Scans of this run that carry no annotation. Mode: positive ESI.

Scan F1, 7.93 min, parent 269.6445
86.1041,16
119.0885,16
167.0474,10
183.0213,13
187.1277,15
190.9408,15
195.0857,12
212.1265,18
212.1451,12
213.1466,13
214.1597,100
215.1617,15
217.9601,17
218.0322,11
220.9460,12
225.1541,17
225.9516,19
226.2564,15
226.9003,22
227.9160,17
228.2248,32
229.0147,19
229.0574,11
232.9920,13
242.1882,13
244.2610,38
244.9511,13
254.0996,19

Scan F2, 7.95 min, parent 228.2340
82.0238,7
95.0479,8
109.1007,5
113.9574,9
117.9790,4
123.0395,11
133.9716,11
135.0801,6
159.0454,8
166.0524,10
175.0419,6
180.9783,9
181.0042,7
195.0345,6
198.0080,7
205.9930,7
215.0160,10
218.9793,12
228.2341,100

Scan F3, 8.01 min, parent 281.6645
85.1003,12
88.0395,100
90.9750,12
100.9903,11
106.0567,23
118.9200,16
125.1301,12
136.9297,11
149.0183,24
159.0425,14
167.0452,23
169.8060,16
172.9534,30
181.0269,11
184.0705,25
190.9626,34
208.9711,12
210.9654,41
228.9738,54
240.1033,85
241.9785,12
246.9873,33
247.2349,12
265.2520,30
267.9993,16

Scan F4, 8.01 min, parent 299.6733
88.0405,50
95.0839,15
120.8368,19
124.0345,16
136.9297,12
154.9426,31
158.1415,15
163.0394,18
167.0469,21
172.9531,19
175.0334,29
184.1446,17
192.8837,14
198.0260,16
220.9075,14
221.2159,14
228.9774,22
240.0967,100
246.9833,12
254.2556,12
267.2935,18
271.1335,13
273.9938,19
281.1343,16
291.1609,14
292.1391,13
295.9813,14
299.6718,39

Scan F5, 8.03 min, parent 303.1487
88.0395,64
89.0419,9
106.0510,23
118.9202,39
124.9990,16
136.9303,83
154.9424,79
172.9514,67
176.9470,10
180.9584,9
184.0725,37
190.9617,38
210.9612,23
213.9772,9
216.9792,14
228.9787,100
240.1038,26
246.9906,74
259.9894,18
282.1635,35
283.1354,40
285.9999,26
288.1538,20
291.1685,15
292.1393,72
299.6740,23
300.1804,17
301.1499,17

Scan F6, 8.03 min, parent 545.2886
88.0383,20
104.1082,10
106.0514,15
133.0813,10
146.9815,33
184.0722,62
185.0769,10
207.9990,12
228.9817,24
308.9494,30
326.9515,11
341.3061,100
342.3077,39
354.3007,10
459.2158,10
461.2654,51
462.2635,13
477.1510,10
477.2284,87
487.2816,23
493.2628,9
495.2400,64
496.2453,14
500.8034,21
501.7695,11
524.3661,28
526.3133,9
545.2910,82

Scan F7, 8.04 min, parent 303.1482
88.0399,73
118.9206,47
136.9313,100
139.0310,16
154.9423,85
172.9523,80
184.0736,26
190.9630,46
192.9522,12
210.9675,37
216.9835,13
228.9823,41
229.9889,11
230.9991,12
240.1009,19
246.9898,36
247.9887,15
267.2630,12
270.1437,26
279.1531,61
281.1446,20
282.8406,27
283.1394,40
286.0032,13
288.1523,14
292.1434,24
294.1398,12
301.1420,56

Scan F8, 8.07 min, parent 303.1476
88.0386,55
118.9200,31
120.9187,9
136.9301,100
142.1696,11
154.9425,96
172.9530,65
190.9629,62
192.9591,27
210.9692,43
228.9763,97
240.0986,16
246.9239,10
246.9884,28
269.7634,9
269.8129,9
269.8624,9
270.1436,50
279.1541,83
281.1566,21
283.8703,9
285.8606,10
288.1568,55
290.1623,27
291.8351,10
292.1029,9
292.1424,38

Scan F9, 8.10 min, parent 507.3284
95.0814,1
123.1187,1
142.0636,1
195.0002,1
195.1153,1
215.9576,1
291.2360,1
293.2948,1
339.3055,1
341.3043,3
341.4196,1
367.2685,1
367.3213,11
368.3217,3
369.3346,1
381.1916,1
421.2198,1
443.0556,1
443.2561,2
459.9952,1
461.2685,9
461.7136,1
462.2665,4
489.1795,1
497.3347,1
504.3054,12
505.3055,6
507.3297,100

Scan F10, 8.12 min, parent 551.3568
120.9658,1
156.0802,1
159.0669,1
161.9937,1
165.8566,1
186.0885,1
195.0016,1
199.0929,1
207.9982,2
215.0874,1
287.1444,1
308.0272,1
334.9402,1
341.3056,3
367.3195,2
394.4795,1
425.2185,2
443.2538,1
461.2629,7
462.2719,1
465.2491,2
466.2679,1
511.2996,1
539.7766,1
548.1957,1
548.2932,12
549.2986,3
551.3567,100

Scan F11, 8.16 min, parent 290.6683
112.9849,61
113.9959,48
149.0080,36
154.9481,59
158.0386,68
162.9437,50
167.0257,52
184.0746,64
206.9236,50
229.2382,45
231.9615,41
245.2292,100
248.1602,41
250.0800,45
260.0731,43
266.9343,52
268.9708,68
273.0044,36
276.0257,36
283.1856,98

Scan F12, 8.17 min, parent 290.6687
118.0738,36
130.9886,20
156.9400,51
166.0621,23
167.0459,35
172.9536,54
184.0746,70
185.0757,26
189.9332,28
198.9670,100
216.9810,51
222.0634,25
226.0553,41
228.9859,25
246.1984,25
254.1487,35
267.2701,26
268.2792,39
274.0161,20
275.1521,35
281.8026,48
288.9612,23

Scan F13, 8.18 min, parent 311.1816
97.0955,42
102.0930,39
104.1049,42
132.9924,33
133.9761,42
135.0266,47
149.1325,36
165.1625,42
165.9746,35
184.0688,100
215.9250,35
216.9682,36
240.1024,82
249.2041,38
252.9548,45
254.9890,39
257.0366,41
267.2672,62
272.0096,38
274.0159,74
282.0089,33
299.1656,62
299.6725,74
299.9119,33
300.0232,38
300.3669,41
308.1628,81
309.6646,52

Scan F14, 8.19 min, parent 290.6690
95.0507,18
104.1056,13
114.1407,15
136.9303,16
151.1022,12
154.9438,18
160.0539,15
162.9441,15
184.0727,100
192.8561,9
193.8638,11
196.9341,10
197.1495,11
208.9297,11
213.9480,14
214.9566,11
216.9345,13
228.9763,9
240.0948,16
241.9999,12
243.0186,13
252.9599,14
258.0431,12
258.9818,9
263.1139,13
266.1258,18
277.0583,9
282.1625,10

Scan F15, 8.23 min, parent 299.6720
83.0855,37
104.1054,34
115.0732,32
133.1017,82
133.9793,39
136.9367,34
151.1139,33
169.1631,34
173.1309,95
178.0496,39
192.9534,39
193.1675,36
198.9142,33
208.1171,42
215.9843,37
228.9831,64
249.1673,45
270.0351,41
273.0036,33
275.2542,43
280.2299,39
282.1066,61
282.2620,49
284.1284,37
285.2450,33
290.8456,39
291.0976,36
291.1745,100

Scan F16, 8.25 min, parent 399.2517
91.0536,7
119.0853,5
132.1071,8
133.1019,4
135.0780,5
149.0111,4
183.1047,5
184.0561,4
199.1692,4
207.1036,5
208.1081,4
209.0268,5
231.0519,4
242.9464,4
244.1117,5
246.0779,4
248.0938,6
260.8810,6
271.1493,9
275.1882,4
286.9767,4
331.2214,4
361.6842,5
362.0886,5
375.1879,7
385.3565,4
397.1943,7
399.2512,100

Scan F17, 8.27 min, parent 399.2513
86.0962,5
97.9693,6
99.0793,6
119.0832,10
122.0659,6
142.0220,6
173.1324,6
175.1416,6
184.0777,5
185.9345,5
195.0800,5
199.1562,5
207.0977,9
208.0130,6
230.0397,7
263.1212,5
271.1543,15
298.3098,14
301.9125,5
314.0047,6
321.2906,5
337.2099,8
357.2184,6
382.1670,6
397.2109,5
397.2609,9
397.7434,5
399.2512,100

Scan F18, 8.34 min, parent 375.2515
111.0825,8
118.0891,6
120.0903,7
126.0231,8
175.0145,5
184.0766,6
194.1019,8
196.0988,10
216.0020,11
236.9798,10
238.1261,10
263.0835,8
289.1724,5
298.8195,8
301.0233,8
313.1735,5
314.9731,7
315.0997,6
321.9444,6
331.2153,7
333.7577,6
334.0871,6
334.7559,12
353.0736,10
356.2129,9
368.2609,7
373.2381,17
375.2558,100

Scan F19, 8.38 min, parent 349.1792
131.0049,12
135.0788,6
158.9271,9
170.9933,8
185.0706,8
198.9704,9
212.9942,7
224.9683,10
225.1870,8
259.8749,7
263.2413,9
273.2527,7
277.2162,7
281.2484,9
281.9513,7
283.9328,7
284.1224,7
309.1992,13
312.9929,10
315.1736,11
325.0852,10
326.0722,15
326.7479,8
337.2047,9
338.6581,7
345.2100,9
347.2647,21
349.1761,100

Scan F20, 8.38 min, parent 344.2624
76.0201,7
87.0246,9
103.0374,7
113.0435,6
119.0860,19
123.1147,5
127.1058,6
129.0714,6
147.0473,5
163.0769,15
177.0908,7
184.1260,9
207.1149,7
240.2715,7
241.2735,6
254.1561,6
255.2157,11
283.2691,8
298.2586,7
298.3397,6
299.2633,5
303.8915,7
305.1782,6
315.1772,5
327.2730,9
329.1994,6
331.6569,5
344.2595,100

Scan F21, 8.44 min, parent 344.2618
101.0372,15
120.0872,14
147.9801,9
150.9387,12
151.0188,10
163.0758,13
171.0353,10
192.9172,9
195.0241,9
199.8882,16
205.9579,14
212.9274,11
234.8072,12
240.1632,11
240.2708,17
255.2146,10
259.9444,17
283.2649,9
296.3655,12
298.2243,13
298.2531,20
301.9242,10
305.2478,11
327.2390,14
329.2717,9
338.9052,15
342.2678,9
344.2589,100

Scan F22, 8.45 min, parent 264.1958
120.0424,11
137.0513,41
146.9970,8
149.0061,8
152.0720,94
153.0750,21
155.0224,6
159.0327,12
169.0171,9
192.9886,12
195.9717,10
203.0012,9
219.0063,10
235.0810,12
245.8829,10
264.1980,100

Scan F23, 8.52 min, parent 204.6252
93.0719,16
121.0485,6
121.1013,4
131.0024,22
135.1163,10
149.0104,40
149.1267,12
156.8912,6
162.9037,8
163.0857,6
167.0235,47
172.1144,8
181.9503,5
182.9162,10
184.1113,19
193.1183,100
194.1219,11
198.9882,11
202.0973,6
202.1228,9

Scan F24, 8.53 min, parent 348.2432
81.0654,17
95.0841,21
109.0982,16
126.9705,24
164.1119,18
193.1188,19
223.0473,20
236.0023,20
237.2245,91
243.0822,19
255.1723,22
272.0938,18
279.0065,26
282.1611,21
285.1257,18
304.2492,17
307.0698,29
307.2468,22
308.0265,20
311.1891,53
321.8840,18
329.1160,18
329.1973,54
332.0871,16
333.2334,21
343.8350,17
346.2632,29
348.2441,100

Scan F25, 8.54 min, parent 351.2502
97.0993,6
116.9719,6
124.9991,6
129.8860,6
131.0037,6
135.1126,4
165.0882,5
170.0732,8
184.0270,6
184.0735,5
195.0270,6
220.9386,5
243.0968,5
264.2729,10
271.1609,5
273.2437,6
277.2291,5
283.0105,6
294.8390,7
304.8171,5
311.1696,5
315.0777,5
331.3004,8
332.3615,5
333.2402,6
349.1744,12
349.2499,6
351.2480,100

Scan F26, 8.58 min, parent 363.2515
81.0707,5
137.0058,6
165.0948,10
181.0075,5
208.1449,6
221.0897,6
230.9458,4
233.0250,5
239.0411,5
239.1389,6
243.9029,8
249.0945,6
269.1151,6
270.9525,5
297.2362,7
302.0512,4
305.0021,5
312.1936,10
336.0222,6
338.8784,4
339.2193,3
342.2178,5
343.2511,4
355.1267,5
357.2277,6
360.9846,4
361.2297,3
363.2511,100

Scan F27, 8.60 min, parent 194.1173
90.9483,8
139.0077,9
146.9972,10
158.0197,7
167.0259,6
172.9776,20
186.0910,8
186.9884,9
187.9984,8
194.1159,100

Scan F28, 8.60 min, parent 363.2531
99.1203,7
149.0241,8
150.0318,7
178.9001,7
180.0333,5
188.9174,8
203.1257,6
265.1221,6
267.0838,7
268.0949,6
273.0962,8
278.8631,6
281.1386,8
283.0460,8
314.9205,5
320.9758,13
321.0175,7
323.8058,8
328.2660,10
328.8768,6
332.2225,8
338.2033,6
340.1903,6
343.2342,9
361.1513,7
361.2139,6
361.2563,6
363.2498,100

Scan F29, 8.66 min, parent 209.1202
84.9564,14
93.0686,7
106.0733,11
119.0012,7
119.0838,8
125.9847,15
128.0454,8
131.0057,9
135.0516,11
143.9946,34
149.0206,17
162.0077,9
167.0231,18
169.1643,8
173.1323,9
181.1093,9
182.1135,12
209.1186,100

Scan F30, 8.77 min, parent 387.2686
79.0529,6
98.1064,6
117.9967,9
119.0905,15
143.0440,7
167.0514,9
202.9524,8
205.1960,6
209.1154,10
226.2512,7
238.0155,9
276.0150,12
279.0599,8
284.2377,7
284.2593,14
311.1821,10
312.1952,7
321.2482,7
323.0195,8
323.2342,6
328.2317,7
331.2086,6
340.1812,7
343.1951,14
370.2739,9
385.2691,19
385.3021,19
387.2685,100

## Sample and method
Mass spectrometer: maXis
This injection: run type: pooled QC
Dataset: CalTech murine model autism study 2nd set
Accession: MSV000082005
